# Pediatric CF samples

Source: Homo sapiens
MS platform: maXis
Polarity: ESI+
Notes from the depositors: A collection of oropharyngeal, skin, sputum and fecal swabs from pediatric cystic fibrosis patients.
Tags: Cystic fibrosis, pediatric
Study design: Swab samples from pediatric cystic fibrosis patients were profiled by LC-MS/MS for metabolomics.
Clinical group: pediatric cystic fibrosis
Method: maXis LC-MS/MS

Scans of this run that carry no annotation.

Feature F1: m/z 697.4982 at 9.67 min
695.5209 | 741; 695.3965 | 10000; 694.4818 | 645; 661.4621 | 764; 507.3694 | 662; 491.3745 | 1070; 425.1375 | 901; 399.2318 | 728; 369.0751 | 877; 313.0196 | 721; 295.0074 | 578; 233.1729 | 748; 227.1239 | 1642; 175.1320 | 994

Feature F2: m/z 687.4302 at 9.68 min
687.4345 | 1696; 427.1512 | 1198; 316.0336 | 2595; 315.0338 | 6235; 313.0212 | 957; 301.0150 | 905; 298.0266 | 865; 297.0233 | 10000; 269.0301 | 1367; 251.0215 | 816; 249.0029 | 1071; 229.0290 | 1120; 225.0390 | 2408; 223.0206 | 1190

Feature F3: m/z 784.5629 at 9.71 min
784.5701 | 3804; 782.5699 | 5312; 505.3419 | 2280; 448.2928 | 2296; 447.2919 | 2467; 413.2631 | 2734; 394.2980 | 2429; 393.2937 | 3528; 233.1764 | 3625; 186.1222 | 3894; 184.0720 | 10000; 175.1323 | 6187; 157.1072 | 2815; 117.0917 | 2756

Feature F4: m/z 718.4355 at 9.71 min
525.2635 | 1674; 497.2703 | 2462; 424.2094 | 2253; 423.1984 | 10000; 367.1387 | 2654; 349.1274 | 2014; 323.1494 | 5415; 311.0731 | 1738; 310.9995 | 1694; 295.1546 | 3105; 293.0624 | 2213; 267.0837 | 1660; 255.0143 | 1876; 239.0914 | 2415

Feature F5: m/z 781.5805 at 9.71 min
779.4575 | 8335; 621.4150 | 2671; 563.3683 | 3198; 505.3318 | 2458; 413.2657 | 10000; 393.2967 | 9590; 389.2513 | 2246; 337.1024 | 2222; 233.1727 | 5864; 184.0717 | 4224; 175.1307 | 9639; 157.1182 | 3018; 117.0916 | 6665; 115.0770 | 2207

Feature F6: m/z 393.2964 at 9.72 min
393.2968 | 1317; 296.2432 | 229; 281.1844 | 225; 185.1428 | 232; 167.0905 | 266; 167.0343 | 357; 151.0212 | 204; 150.0251 | 1471; 149.0647 | 236; 149.0226 | 10000; 109.0982 | 294; 93.0707 | 218

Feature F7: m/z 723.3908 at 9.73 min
723.3902 | 10000; 721.4089 | 543; 669.3489 | 213; 668.3364 | 621; 667.3312 | 2935; 612.2727 | 175; 611.2722 | 572; 599.4257 | 218; 555.1981 | 325; 521.2668 | 214; 413.2645 | 839; 337.1031 | 1649; 333.0379 | 450; 301.1394 | 167

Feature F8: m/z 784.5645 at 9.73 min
784.5592 | 1915; 621.4191 | 1495; 414.2725 | 1566; 413.2622 | 6934; 394.2987 | 3533; 393.2971 | 10000; 233.1760 | 2832; 215.1421 | 2228; 186.1219 | 1533; 184.0724 | 1819; 175.1319 | 3416; 157.1208 | 1555; 117.0898 | 2017; 115.0749 | 1229

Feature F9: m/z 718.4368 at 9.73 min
525.2674 | 1711; 497.2745 | 2150; 424.2033 | 2043; 423.1997 | 10000; 367.1403 | 2786; 367.0595 | 1420; 325.1981 | 2756; 323.1457 | 3989; 311.0765 | 2162; 311.0034 | 1759; 295.1520 | 2220; 293.0665 | 1440; 264.9966 | 1846; 239.0909 | 2162

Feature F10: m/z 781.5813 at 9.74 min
779.4601 | 2036; 679.4550 | 927; 563.3801 | 1266; 465.3423 | 935; 425.3113 | 1041; 413.2656 | 6616; 394.2991 | 2474; 393.2939 | 10000; 389.2462 | 994; 233.1729 | 3157; 186.1201 | 1089; 175.1311 | 3511; 157.1208 | 1263; 117.0894 | 1379

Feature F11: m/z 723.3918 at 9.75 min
723.3915 | 10000; 721.5325 | 414; 721.4858 | 572; 721.4067 | 960; 667.3290 | 1896; 621.3236 | 1083; 414.2694 | 369; 413.2622 | 1941; 337.1050 | 2585; 333.0437 | 755; 283.2677 | 624; 267.0832 | 394; 184.0746 | 363; 149.0613 | 414

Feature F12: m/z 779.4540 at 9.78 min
779.4557 | 10000; 621.4174 | 1270; 447.2903 | 1713; 425.3115 | 1166; 309.2252 | 1198; 291.2155 | 1946; 233.1711 | 4590; 186.1243 | 1177; 184.0694 | 1736; 175.1323 | 4336; 157.1189 | 1981; 117.0902 | 5093; 115.0733 | 1274; 108.0860 | 1238

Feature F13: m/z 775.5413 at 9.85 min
773.5442 | 4587; 610.3362 | 7144; 609.3218 | 10000; 535.2488 | 5991; 479.1852 | 5591; 423.1276 | 9521; 405.1169 | 4536; 387.2379 | 4385; 367.0558 | 4460; 365.1376 | 6191; 349.0498 | 3960; 233.1744 | 9751; 184.0707 | 9551; 117.0893 | 8193

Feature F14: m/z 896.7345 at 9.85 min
896.7357 | 4404; 894.5991 | 1182; 893.6316 | 884; 555.3922 | 1158; 497.3559 | 1044; 483.3818 | 2081; 415.3445 | 846; 351.2177 | 953; 284.2651 | 1365; 283.2614 | 10000; 273.1770 | 869; 233.1768 | 876; 197.1168 | 922; 133.1050 | 1113

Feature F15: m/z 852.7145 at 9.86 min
852.7120 | 1769; 850.4430 | 550; 849.5538 | 481; 807.9946 | 558; 611.4891 | 509; 521.3488 | 729; 505.3551 | 1243; 395.3584 | 513; 337.0975 | 452; 327.2878 | 644; 284.2590 | 1691; 283.2612 | 10000; 245.1360 | 477; 111.1147 | 477

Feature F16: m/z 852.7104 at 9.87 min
852.7025 | 1713; 613.4897 | 532; 507.3778 | 484; 415.3332 | 551; 344.0740 | 437; 337.1018 | 567; 315.2877 | 500; 284.2662 | 1256; 283.2604 | 10000; 277.2087 | 461; 271.1651 | 488; 237.0682 | 488; 197.2287 | 468; 123.0450 | 461

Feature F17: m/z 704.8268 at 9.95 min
563.3733 | 2014; 512.4005 | 2134; 447.2881 | 3206; 401.2192 | 2399; 389.2578 | 2886; 383.2042 | 2776; 365.1347 | 10000; 339.2882 | 7910; 233.1746 | 2225; 227.1270 | 1959; 206.1373 | 2510; 184.0736 | 9824; 175.1312 | 2325; 158.1288 | 2134

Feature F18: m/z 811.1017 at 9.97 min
808.6846 | 10000; 808.5969 | 2433; 679.4540 | 1726; 621.4137 | 1830; 447.2829 | 1888; 291.2133 | 1606; 284.2678 | 1687; 283.2602 | 8442; 233.1741 | 4421; 186.1225 | 2874; 175.1339 | 3225; 157.1224 | 2332; 117.0904 | 3354; 115.0748 | 1571

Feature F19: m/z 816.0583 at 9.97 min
816.0548 | 10000; 813.6411 | 6958; 813.5786 | 4248; 813.0795 | 2152; 737.4997 | 1550; 679.4576 | 2229; 621.4216 | 2045; 545.3676 | 1680; 505.3307 | 1658; 447.2960 | 2096; 389.2556 | 2466; 233.1773 | 1787; 175.1333 | 2152; 117.0924 | 2070

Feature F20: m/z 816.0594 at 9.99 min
816.0554 | 10000; 814.0860 | 1889; 813.6444 | 3737; 813.5881 | 3720; 813.0723 | 1957; 679.4583 | 2524; 505.3294 | 2539; 447.2924 | 2551; 302.2078 | 2046; 291.2178 | 1823; 233.1720 | 3297; 215.1419 | 1975; 175.1307 | 3418; 117.0891 | 1818

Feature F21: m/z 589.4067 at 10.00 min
589.4039 | 10000; 587.5423 | 909; 587.4077 | 811; 462.3254 | 659; 415.3238 | 626; 333.1583 | 903; 306.1603 | 745; 303.1192 | 745; 263.1542 | 679; 249.1125 | 1259; 195.1397 | 619; 175.1350 | 626; 163.1291 | 718; 115.0523 | 646

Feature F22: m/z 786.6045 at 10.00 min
784.6055 | 1403; 784.4731 | 583; 783.6050 | 1157; 607.5403 | 573; 606.5490 | 953; 447.2950 | 559; 445.2722 | 550; 343.2212 | 663; 337.1006 | 991; 309.2735 | 773; 262.2598 | 611; 186.1294 | 668; 185.0754 | 1038; 184.0725 | 10000

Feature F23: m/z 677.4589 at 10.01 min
677.4567 | 10000; 675.4615 | 2084; 674.5031 | 1037; 673.5205 | 767; 489.3511 | 1006; 366.1364 | 1317; 365.1350 | 9683; 338.1092 | 2095; 337.1012 | 4070; 297.1903 | 746; 284.2642 | 1606; 283.2591 | 1772; 277.1429 | 773; 189.1140 | 762

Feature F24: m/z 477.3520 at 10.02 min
477.3506 | 10000; 475.3197 | 862; 461.3588 | 967; 271.2020 | 1005; 219.1012 | 986; 163.1484 | 853; 159.1167 | 1024; 141.0918 | 929; 124.9601 | 844; 123.1172 | 825; 107.0871 | 1677; 101.0583 | 1061; 95.0841 | 1005; 83.0506 | 872

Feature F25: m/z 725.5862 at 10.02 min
725.5867 | 10000; 723.5128 | 2473; 599.4352 | 841; 399.2268 | 864; 397.3814 | 638; 361.2368 | 938; 284.2633 | 870; 283.2633 | 841; 267.1749 | 672; 191.1756 | 632; 189.0826 | 768; 121.0925 | 779; 109.1024 | 1248; 105.0690 | 649

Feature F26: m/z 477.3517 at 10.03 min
477.3515 | 10000; 475.3251 | 648; 435.3191 | 579; 293.0503 | 648; 237.1938 | 685; 201.1649 | 678; 179.0642 | 800; 151.1113 | 648; 143.0892 | 739; 134.1030 | 624; 111.0452 | 784; 109.1047 | 739; 95.0856 | 1425; 81.0705 | 579

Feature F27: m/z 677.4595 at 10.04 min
677.4549 | 7920; 675.4827 | 1746; 674.5298 | 1310; 561.4102 | 851; 505.3490 | 867; 492.3783 | 807; 489.3611 | 835; 421.2220 | 1937; 366.1338 | 1833; 365.1349 | 10000; 338.1064 | 1238; 337.1045 | 5684; 283.2635 | 2225; 199.1696 | 797

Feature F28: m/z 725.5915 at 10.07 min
725.5851 | 10000; 723.5536 | 1462; 723.4888 | 2759; 723.3935 | 762; 722.4887 | 3171; 721.4835 | 947; 534.3811 | 918; 438.2174 | 966; 401.2216 | 909; 397.3809 | 611; 343.2284 | 701; 283.2587 | 899; 120.9639 | 781; 81.0649 | 885

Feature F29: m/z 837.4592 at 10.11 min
837.4618 | 10000; 835.7057 | 334; 835.5851 | 596; 835.4756 | 1176; 834.7195 | 297; 781.3936 | 526; 538.2745 | 400; 492.3718 | 245; 365.1306 | 259; 310.2821 | 486; 309.2781 | 2644; 283.2594 | 320; 133.0835 | 240; 117.0887 | 348

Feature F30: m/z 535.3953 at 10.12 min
535.3954 | 10000; 533.3784 | 5376; 532.5023 | 404; 447.3656 | 419; 310.1500 | 404; 291.1945 | 404; 282.2772 | 742; 251.1228 | 905; 250.9832 | 419; 211.1657 | 542; 161.1215 | 496; 158.9626 | 409; 151.0765 | 527; 150.1327 | 445

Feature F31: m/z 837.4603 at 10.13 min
837.4602 | 10000; 835.7300 | 291; 835.4799 | 2468; 834.6970 | 731; 834.4668 | 416; 833.5822 | 357; 781.4061 | 574; 491.3724 | 228; 365.1332 | 235; 361.0286 | 232; 310.2738 | 250; 309.2782 | 1261; 277.2153 | 242; 117.0884 | 372

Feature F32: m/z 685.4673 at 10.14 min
685.4640 | 10000; 682.5574 | 1536; 648.4099 | 712; 514.3638 | 1050; 513.3474 | 1423; 491.3838 | 1243; 403.2428 | 858; 384.2414 | 778; 333.1650 | 871; 309.2740 | 731; 277.2184 | 951; 185.1314 | 692; 119.0884 | 1204; 79.0553 | 891

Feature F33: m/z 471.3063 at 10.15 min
471.3093 | 10000; 469.3836 | 935; 415.3104 | 642; 402.2995 | 718; 299.2392 | 633; 269.2489 | 925; 209.1121 | 652; 191.1070 | 897; 130.1007 | 1171; 119.0804 | 737; 105.0837 | 859; 93.0704 | 1227; 81.0693 | 878; 79.0530 | 982

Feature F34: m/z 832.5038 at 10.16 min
829.6168 | 1027; 779.3959 | 837; 640.3350 | 2939; 639.3356 | 7612; 611.3448 | 1456; 538.2751 | 1909; 537.2673 | 10000; 505.3522 | 883; 481.2052 | 2046; 435.1971 | 2507; 401.2996 | 1392; 335.1488 | 1229; 309.2806 | 3313; 279.0840 | 909

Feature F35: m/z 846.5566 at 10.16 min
844.5668 | 1769; 727.4237 | 1425; 597.2882 | 1415; 566.4205 | 745; 542.2222 | 703; 541.2269 | 1627; 485.1605 | 1465; 467.1573 | 1064; 429.1033 | 905; 411.1238 | 861; 411.0881 | 3264; 373.0349 | 1127; 356.0271 | 815; 355.0285 | 10000

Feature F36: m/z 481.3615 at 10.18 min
481.3642 | 10000; 479.3598 | 679; 424.3882 | 731; 385.1535 | 1066; 383.2626 | 765; 377.2224 | 782; 289.1710 | 894; 255.1322 | 963; 190.0936 | 722; 161.0789 | 886; 160.1230 | 662; 139.0757 | 1126; 123.0423 | 834; 111.0470 | 920

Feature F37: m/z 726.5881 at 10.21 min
726.5908 | 10000; 682.4822 | 960; 411.3699 | 1646; 340.2930 | 1448; 339.2884 | 876; 337.1040 | 1516; 284.2660 | 1615; 283.2593 | 930; 279.2642 | 1029; 213.1033 | 1067; 165.1262 | 915; 164.0085 | 1547; 135.0753 | 869; 127.1483 | 899

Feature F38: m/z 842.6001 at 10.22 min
842.5942 | 10000; 840.5715 | 5732; 839.6259 | 6392; 839.5551 | 4812; 679.4590 | 4480; 563.3773 | 5332; 505.3304 | 5376; 447.2904 | 6094; 291.2167 | 4658; 233.1709 | 8740; 215.1445 | 5288; 175.1316 | 8042; 157.1198 | 5762; 117.0922 | 8442

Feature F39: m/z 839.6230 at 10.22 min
839.6235 | 4961; 837.5521 | 3064; 837.4622 | 10000; 621.4226 | 3557; 616.4595 | 2247; 505.3315 | 1959; 447.2937 | 2467; 367.2698 | 1891; 291.2142 | 2236; 244.1628 | 2573; 233.1742 | 5293; 175.1340 | 4448; 157.1217 | 3567; 117.0894 | 4294

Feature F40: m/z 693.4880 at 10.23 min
693.4880 | 10000; 691.5105 | 1293; 691.4614 | 1428; 690.5359 | 551; 533.3724 | 1017; 513.4082 | 494; 505.4085 | 737; 409.2169 | 1400; 311.2888 | 519; 307.1562 | 533; 219.2116 | 706; 211.0926 | 1189; 183.1018 | 681; 177.1116 | 616

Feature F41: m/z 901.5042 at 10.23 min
901.5010 | 10000; 899.6835 | 852; 899.6140 | 1464; 898.6483 | 645; 898.6104 | 620; 897.7082 | 531; 897.6599 | 407; 635.3386 | 614; 508.1268 | 448; 477.1362 | 568; 376.9906 | 503; 284.2620 | 673; 283.2589 | 544; 177.1087 | 395

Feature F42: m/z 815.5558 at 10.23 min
815.5515 | 2781; 813.6384 | 10000; 813.0862 | 1967; 621.4225 | 1306; 597.3129 | 1053; 541.2230 | 1282; 497.3177 | 1073; 447.2935 | 1238; 411.0924 | 1646; 365.1346 | 1947; 355.0249 | 1461; 337.1050 | 1170; 215.1402 | 1194; 115.0750 | 1481

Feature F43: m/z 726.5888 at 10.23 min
726.5920 | 10000; 724.8146 | 994; 657.4503 | 639; 505.3234 | 649; 418.2277 | 664; 401.2339 | 613; 397.3805 | 948; 337.1087 | 1171; 297.1944 | 628; 284.2689 | 958; 283.2628 | 700; 189.1794 | 583; 186.9974 | 593; 184.0696 | 704

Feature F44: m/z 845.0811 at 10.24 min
845.0789 | 10000; 842.5970 | 3896; 679.4641 | 1497; 622.4277 | 1125; 505.3332 | 2037; 447.2869 | 2908; 389.2461 | 1427; 233.1731 | 2208; 215.1430 | 1407; 186.1222 | 1627; 175.1322 | 2024; 157.1225 | 2316; 117.0925 | 2507; 115.0739 | 1129

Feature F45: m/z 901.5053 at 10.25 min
901.5049 | 10000; 899.7284 | 1221; 899.6810 | 996; 899.6047 | 740; 898.6859 | 1252; 898.5576 | 470; 897.7372 | 712; 897.6635 | 491; 897.5638 | 629; 635.3535 | 647; 583.3881 | 488; 461.3552 | 405; 283.2640 | 1193; 249.1144 | 432

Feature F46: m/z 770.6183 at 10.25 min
770.6167 | 10000; 768.5563 | 996; 767.5233 | 1794; 365.1328 | 847; 337.1025 | 1986; 325.1989 | 885; 293.2102 | 965; 284.2625 | 1113; 283.2614 | 1033; 261.2374 | 847; 260.2405 | 847; 159.1140 | 940; 146.9790 | 816; 145.1001 | 965

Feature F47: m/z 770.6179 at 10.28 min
770.6219 | 10000; 768.5818 | 770; 767.6056 | 1271; 576.5373 | 682; 503.2904 | 629; 365.1357 | 857; 337.1099 | 1072; 293.2019 | 903; 291.2006 | 968; 284.2603 | 2121; 283.2592 | 1137; 260.2356 | 810; 184.0924 | 979; 184.0706 | 968

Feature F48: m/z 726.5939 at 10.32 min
726.5911 | 10000; 723.5641 | 851; 723.5202 | 1004; 554.3790 | 680; 525.3516 | 676; 495.8099 | 617; 447.2870 | 1031; 293.2105 | 644; 291.2162 | 873; 285.2668 | 806; 284.2631 | 676; 262.2531 | 563; 233.1108 | 918; 226.9503 | 576

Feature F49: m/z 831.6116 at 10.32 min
829.6254 | 3821; 829.5493 | 1322; 827.5867 | 1422; 795.5406 | 1064; 679.4678 | 1504; 518.3873 | 3870; 517.3816 | 10000; 337.1079 | 3152; 309.2770 | 3455; 291.2149 | 1661; 233.1716 | 1227; 215.1458 | 1404; 175.1322 | 3015; 117.0914 | 2542

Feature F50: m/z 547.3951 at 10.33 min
547.3908 | 10000; 545.4179 | 929; 544.4043 | 720; 474.3611 | 1212; 397.2968 | 729; 337.1596 | 938; 261.1443 | 1084; 261.0981 | 811; 240.2635 | 901; 235.0792 | 729; 158.9614 | 756; 116.1014 | 929; 109.0903 | 984; 93.0678 | 710

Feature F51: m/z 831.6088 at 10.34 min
829.6342 | 4900; 829.5836 | 3022; 828.5593 | 1985; 621.4291 | 1323; 518.3863 | 3325; 517.3863 | 10000; 365.1347 | 1549; 337.0964 | 1675; 309.2762 | 2676; 262.2037 | 1437; 233.1803 | 2461; 175.1296 | 1925; 157.1216 | 4607; 117.0904 | 1985

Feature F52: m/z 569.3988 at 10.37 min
567.4945 | 6743; 563.3768 | 9619; 505.3339 | 6479; 447.2976 | 7007; 445.2796 | 6968; 438.7802 | 6362; 389.2550 | 6138; 350.2217 | 7007; 295.1899 | 6704; 279.1958 | 9771; 183.1026 | 9849; 175.1336 | 10000; 153.1269 | 8711; 117.0897 | 7310

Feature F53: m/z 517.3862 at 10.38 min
517.3806 | 1687; 515.3668 | 330; 261.1565 | 335; 235.1291 | 5093; 234.1171 | 1532; 233.1134 | 10000; 213.1465 | 563; 177.1254 | 570; 161.0994 | 490; 159.1177 | 483; 152.1171 | 395; 151.1102 | 388; 128.0846 | 446; 101.0613 | 437

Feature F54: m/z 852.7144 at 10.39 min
852.7230 | 2947; 850.7011 | 1453; 850.6537 | 475; 849.6937 | 612; 849.6161 | 475; 849.4869 | 648; 287.2387 | 486; 284.2690 | 2201; 283.2639 | 10000; 255.2329 | 511; 233.1756 | 1223; 177.1095 | 497; 157.1221 | 622; 133.0840 | 665

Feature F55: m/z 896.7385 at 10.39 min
896.7390 | 3665; 894.6697 | 1049; 894.5881 | 958; 894.5256 | 759; 893.6268 | 944; 825.6136 | 592; 517.3867 | 524; 342.7565 | 524; 315.3044 | 524; 284.2662 | 1591; 283.2622 | 10000; 279.2364 | 506; 267.0093 | 511; 177.1153 | 705

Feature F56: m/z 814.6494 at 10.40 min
814.6435 | 10000; 812.6134 | 1036; 811.5723 | 970; 575.4301 | 911; 473.3558 | 2400; 365.1363 | 2197; 337.1016 | 1364; 327.2933 | 1082; 291.2102 | 1023; 285.2608 | 1101; 284.2578 | 957; 233.1755 | 793; 199.1685 | 2197; 181.0814 | 833

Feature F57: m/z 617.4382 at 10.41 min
617.4361 | 10000; 615.4244 | 1451; 615.3730 | 456; 335.1825 | 525; 334.1686 | 445; 333.1684 | 2822; 311.3251 | 325; 311.2889 | 539; 284.2652 | 385; 283.2599 | 1055; 233.0792 | 374; 149.1366 | 336; 121.0719 | 299; 111.1174 | 302

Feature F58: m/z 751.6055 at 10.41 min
751.5980 | 10000; 749.6605 | 1015; 749.5650 | 1469; 749.5103 | 1898; 572.4661 | 920; 453.2489 | 820; 379.2948 | 706; 363.2944 | 807; 310.2841 | 1552; 309.2779 | 1248; 233.1082 | 1154; 185.1353 | 712; 175.1063 | 706; 173.1298 | 1185

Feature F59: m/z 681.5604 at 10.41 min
681.5655 | 5361; 679.5408 | 350; 679.4502 | 527; 678.5374 | 336; 641.4618 | 325; 369.2297 | 385; 366.1398 | 1973; 365.1355 | 10000; 338.1074 | 1300; 337.1053 | 5112; 283.2668 | 331; 271.2619 | 309; 267.0972 | 333; 265.2588 | 478

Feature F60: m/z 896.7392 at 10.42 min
896.7333 | 4373; 894.6657 | 1534; 893.5522 | 1349; 892.5608 | 1279; 603.4049 | 1008; 432.3221 | 1024; 420.3043 | 1031; 371.3154 | 884; 327.2887 | 1093; 315.2842 | 1418; 284.2655 | 1946; 283.2613 | 10000; 177.1095 | 945; 129.0904 | 899

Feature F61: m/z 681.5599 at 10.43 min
681.5612 | 6904; 679.5370 | 889; 679.4858 | 825; 679.4428 | 527; 678.5018 | 588; 369.2406 | 527; 366.1371 | 2744; 365.1351 | 10000; 338.1098 | 956; 337.1047 | 4092; 284.2630 | 674; 266.1516 | 374; 199.1669 | 387; 184.8915 | 422

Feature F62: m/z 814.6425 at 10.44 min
814.6415 | 10000; 812.5689 | 1772; 811.5133 | 1184; 810.6240 | 1013; 673.4692 | 1036; 483.3453 | 1013; 302.2018 | 936; 284.2796 | 1300; 233.1731 | 952; 215.0375 | 967; 199.1694 | 2878; 185.1450 | 1044; 184.0753 | 1222; 183.2112 | 967

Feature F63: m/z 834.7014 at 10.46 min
834.7036 | 1827; 832.5924 | 684; 831.6079 | 829; 831.5797 | 870; 830.5795 | 1206; 718.4931 | 621; 549.4234 | 721; 311.2833 | 753; 310.2822 | 2598; 309.2774 | 10000; 277.2189 | 698; 233.1749 | 1242; 195.8010 | 680; 175.1339 | 1365

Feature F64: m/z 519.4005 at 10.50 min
519.3943 | 3950; 517.3908 | 1278; 249.1427 | 458; 236.1174 | 458; 235.2754 | 681; 235.1284 | 10000; 233.1544 | 896; 233.1184 | 1417; 219.1068 | 493; 217.1146 | 458; 157.0980 | 583; 149.1239 | 695; 113.0587 | 847; 105.0674 | 653

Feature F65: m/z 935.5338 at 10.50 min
935.5303 | 10000; 933.7297 | 640; 841.4857 | 571; 581.2185 | 723; 526.1736 | 1220; 525.1646 | 1716; 469.0985 | 1216; 451.0867 | 693; 414.0382 | 994; 413.0347 | 2798; 396.0219 | 619; 395.0278 | 1333; 367.0295 | 623; 309.2784 | 484

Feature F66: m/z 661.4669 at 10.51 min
661.4611 | 10000; 659.4816 | 2688; 658.5172 | 886; 489.3549 | 1765; 417.3416 | 645; 405.2219 | 869; 319.1947 | 981; 313.2549 | 709; 291.2281 | 699; 284.2637 | 752; 283.2600 | 1323; 269.2433 | 699; 147.1147 | 662; 139.0869 | 656

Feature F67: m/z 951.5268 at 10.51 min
951.5273 | 10000; 949.5525 | 987; 885.5964 | 528; 677.5289 | 508; 676.4623 | 484; 637.4434 | 489; 597.4555 | 583; 537.4135 | 508; 503.3297 | 504; 502.3503 | 583; 425.3710 | 933; 367.2625 | 484; 316.2009 | 508; 309.2794 | 568

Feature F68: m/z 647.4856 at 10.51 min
645.4732 | 5273; 645.4131 | 1614; 577.4520 | 911; 467.8083 | 887; 391.2557 | 927; 355.2755 | 1398; 337.1032 | 10000; 335.2164 | 2500; 325.2795 | 1454; 309.2833 | 1062; 301.1789 | 927; 213.1721 | 847; 184.1732 | 839; 107.0660 | 1134

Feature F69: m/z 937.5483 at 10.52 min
937.5474 | 10000; 935.5339 | 2764; 934.7438 | 167; 882.4461 | 132; 767.4210 | 309; 526.1627 | 203; 525.1546 | 139; 469.0930 | 189; 414.0449 | 169; 413.0358 | 507; 396.0257 | 259; 395.0249 | 511; 283.2619 | 311; 177.1127 | 172

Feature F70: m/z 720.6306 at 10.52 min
720.6312 | 3467; 718.5035 | 506; 717.4857 | 548; 679.4478 | 552; 621.4190 | 510; 505.3385 | 519; 284.2639 | 1995; 283.2612 | 10000; 233.1741 | 1227; 175.1306 | 1011; 157.1196 | 358; 137.1102 | 374; 117.0889 | 424; 115.0732 | 351

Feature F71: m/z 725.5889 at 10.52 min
725.5867 | 10000; 723.5759 | 354; 680.4520 | 429; 679.4626 | 556; 621.4172 | 359; 505.3325 | 418; 496.3250 | 398; 447.2943 | 525; 438.2876 | 524; 389.2462 | 317; 331.2084 | 409; 284.2641 | 929; 283.2650 | 605; 227.1237 | 340

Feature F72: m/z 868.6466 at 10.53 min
868.6346 | 6201; 674.5106 | 2361; 563.3719 | 3091; 447.2903 | 2834; 349.2583 | 3274; 331.2260 | 2473; 291.2153 | 4224; 244.1646 | 2413; 233.1738 | 10000; 215.1654 | 2390; 215.1432 | 3108; 175.1304 | 6748; 157.1172 | 2428; 117.0914 | 4011

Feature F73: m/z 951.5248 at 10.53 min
951.5247 | 10000; 949.7303 | 1027; 949.6978 | 869; 949.5522 | 2559; 948.6588 | 687; 947.6974 | 734; 947.6461 | 640; 584.4551 | 569; 455.2363 | 581; 427.0114 | 669; 283.2587 | 886; 233.1759 | 904; 175.1302 | 734; 89.0610 | 605

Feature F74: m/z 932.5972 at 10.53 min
711.3603 | 3093; 655.2958 | 2411; 581.2257 | 2712; 526.1575 | 2705; 525.1614 | 6592; 523.1396 | 5059; 469.0973 | 10000; 467.0738 | 3457; 414.0377 | 2759; 413.0311 | 8682; 411.0151 | 4360; 396.0252 | 2123; 395.0205 | 7285; 393.0060 | 4661

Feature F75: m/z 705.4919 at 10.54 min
705.4854 | 10000; 703.5214 | 1245; 702.4959 | 883; 533.3761 | 1364; 421.2149 | 2217; 366.1334 | 858; 365.1371 | 8198; 310.2787 | 1149; 309.2773 | 2798; 283.2593 | 4229; 280.2690 | 850; 211.0916 | 997; 184.1092 | 800; 184.0770 | 698

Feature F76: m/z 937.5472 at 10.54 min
937.5469 | 10000; 935.5258 | 2257; 768.4230 | 110; 767.4237 | 142; 526.1624 | 192; 525.1616 | 118; 471.1049 | 98; 470.0956 | 151; 469.1028 | 232; 414.0339 | 140; 413.0346 | 226; 397.0266 | 124; 396.0230 | 187; 395.0286 | 169

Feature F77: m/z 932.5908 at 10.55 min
711.3659 | 1719; 655.2987 | 963; 581.2240 | 1456; 525.1586 | 5742; 523.1453 | 1360; 470.0994 | 1320; 469.0948 | 4392; 467.0835 | 1901; 414.0382 | 932; 413.0317 | 10000; 411.0143 | 1482; 396.0233 | 1807; 395.0238 | 5991; 393.0071 | 1219

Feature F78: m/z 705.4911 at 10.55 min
705.4926 | 10000; 703.5103 | 2954; 702.4999 | 1587; 495.4063 | 1343; 421.2183 | 1726; 366.1392 | 1824; 365.1342 | 9043; 310.2777 | 1873; 309.2764 | 2111; 284.2656 | 1398; 283.2613 | 5205; 211.0941 | 1270; 184.0739 | 2715; 167.1065 | 964

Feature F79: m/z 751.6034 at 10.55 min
751.6055 | 10000; 749.5165 | 1375; 413.3102 | 865; 365.1846 | 523; 337.1035 | 886; 311.2874 | 475; 310.2825 | 1963; 309.2787 | 657; 293.2052 | 1007; 283.2533 | 471; 228.2039 | 510; 227.1976 | 4285; 146.9834 | 1458; 89.0624 | 579

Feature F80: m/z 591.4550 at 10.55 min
591.4540 | 4026; 589.5497 | 897; 589.4344 | 2333; 588.5425 | 959; 563.3759 | 2083; 506.3325 | 928; 447.2961 | 1123; 367.3331 | 1272; 308.1922 | 3127; 307.1857 | 10000; 305.1643 | 1162; 294.2433 | 873; 281.2669 | 858; 155.1038 | 842

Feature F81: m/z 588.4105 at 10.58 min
585.4459 | 3840; 583.3872 | 3097; 563.3776 | 6403; 519.3891 | 4372; 505.3364 | 5404; 447.2974 | 5922; 409.2584 | 3580; 389.2534 | 5939; 317.1753 | 8467; 313.1951 | 5679; 307.1847 | 10000; 259.1668 | 2663; 175.1315 | 3196; 117.0900 | 3840

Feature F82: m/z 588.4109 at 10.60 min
586.4806 | 5788; 563.3690 | 10000; 506.3349 | 4126; 505.3339 | 7397; 447.2910 | 5484; 389.2443 | 7182; 317.1737 | 3359; 313.1931 | 3234; 308.1949 | 3197; 307.1834 | 6983; 303.1562 | 4805; 273.1812 | 3769; 233.1702 | 5254; 175.1331 | 5628

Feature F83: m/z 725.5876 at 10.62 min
725.5887 | 10000; 723.5735 | 393; 679.4631 | 392; 621.4193 | 466; 563.3676 | 656; 505.3267 | 657; 447.2909 | 620; 331.2086 | 423; 313.2006 | 444; 285.2681 | 583; 284.2650 | 929; 283.2615 | 677; 175.1331 | 549; 117.0900 | 744

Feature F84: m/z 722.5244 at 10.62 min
720.6363 | 3926; 719.5084 | 1010; 679.4575 | 787; 447.2908 | 903; 389.2500 | 601; 291.2157 | 695; 284.2631 | 2256; 283.2615 | 10000; 244.1623 | 793; 233.1729 | 2098; 215.1433 | 597; 175.1320 | 958; 157.1198 | 812; 117.0907 | 952

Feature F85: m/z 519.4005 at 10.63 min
519.4003 | 5781; 517.3910 | 467; 501.3845 | 504; 237.1385 | 398; 236.1373 | 895; 235.1294 | 10000; 233.1139 | 315; 217.1570 | 383; 217.1249 | 440; 208.0600 | 326; 147.0740 | 307; 143.1103 | 353; 109.0621 | 398; 107.0854 | 319

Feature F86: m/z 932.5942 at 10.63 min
929.6916 | 2280; 842.4943 | 2263; 841.4982 | 2522; 711.3424 | 1807; 655.2943 | 3157; 581.2269 | 1807; 526.1553 | 1995; 525.1600 | 9902; 470.0977 | 4204; 469.0941 | 7100; 451.0804 | 1718; 414.2004 | 1995; 413.0294 | 10000; 395.0206 | 7236

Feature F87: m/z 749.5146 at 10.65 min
749.5198 | 3972; 747.6110 | 786; 747.5362 | 1147; 746.5035 | 767; 561.4131 | 1033; 354.3571 | 428; 311.2863 | 657; 310.2784 | 2764; 309.2742 | 10000; 296.1489 | 461; 177.1152 | 682; 177.0571 | 498; 165.1606 | 443; 133.1011 | 432

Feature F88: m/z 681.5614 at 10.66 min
681.5591 | 10000; 679.5405 | 193; 679.5101 | 178; 678.5193 | 220; 613.4830 | 264; 401.2270 | 250; 366.1377 | 1144; 365.1331 | 4446; 365.0869 | 177; 338.1036 | 531; 337.1056 | 2073; 284.2648 | 626; 283.2622 | 522; 199.1683 | 516

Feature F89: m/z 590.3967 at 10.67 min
590.3972 | 10000; 588.5514 | 5768; 587.5425 | 2780; 587.4196 | 1366; 564.3827 | 2387; 563.3738 | 2225; 505.3318 | 2192; 496.8243 | 1617; 447.2956 | 3990; 389.2502 | 4655; 331.2093 | 1759; 307.1866 | 4855; 291.2112 | 1860; 175.1323 | 2975

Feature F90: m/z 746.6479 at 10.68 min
746.6443 | 872; 744.5429 | 402; 744.4985 | 478; 743.5478 | 602; 743.5093 | 630; 606.5537 | 340; 463.3487 | 515; 459.2719 | 374; 337.1000 | 830; 310.2789 | 2185; 309.2768 | 10000; 253.1454 | 391; 184.0728 | 498; 171.0984 | 380

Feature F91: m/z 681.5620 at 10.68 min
681.5601 | 10000; 679.5375 | 366; 401.2299 | 314; 367.1433 | 185; 366.1375 | 1163; 365.1338 | 4766; 339.1103 | 303; 338.1087 | 268; 337.1039 | 1876; 285.2697 | 211; 284.2644 | 422; 283.2565 | 404; 209.1130 | 203; 199.1696 | 414
